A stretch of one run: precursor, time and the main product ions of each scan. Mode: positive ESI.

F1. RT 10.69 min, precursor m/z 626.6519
- tall: 623.0284	624.0343
- medium: 190.9022	541.0147	223.0642	355.0708	625.0337	477.0002	477.9915
- short: 542.0192

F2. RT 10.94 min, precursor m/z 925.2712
- tall: 355.0698	371.1005	356.0724
- medium: 429.0906	359.0271	430.0907	922.0059	299.0622	357.0668	372.1019

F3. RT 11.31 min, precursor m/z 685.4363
- tall: 685.4354

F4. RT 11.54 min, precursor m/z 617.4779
- tall: 559.5166	560.5212
- medium: 615.5807	540.0039
- short: 561.5231	477.9827	475.9911	455.9857	289.9423	614.1689

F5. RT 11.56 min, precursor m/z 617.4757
- tall: 559.5179	560.5206
- medium: 540.0060	615.5784
- short: 475.9924	351.9615	561.5247	558.0110	477.9821	331.9465

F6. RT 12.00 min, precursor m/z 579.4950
- tall: 579.4953
- medium: 576.4208
- short: 577.3952	158.9638	107.9661	208.8914	80.9494	90.9763

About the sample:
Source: Acinonyx jubatus
Acquired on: maXis
Study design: Fecal metabolomes of captive cheetahs were profiled during a planned diet change, as part of a study of cheetah liver necrosis syndrome.
This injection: method: C18 UHPLC, maXis Q-TOF, positive mode; extract: 50% methanol; material: feces; treatment: beef-only diet
Study: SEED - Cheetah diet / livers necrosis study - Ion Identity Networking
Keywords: cheetah, liver, diet, food, fecal
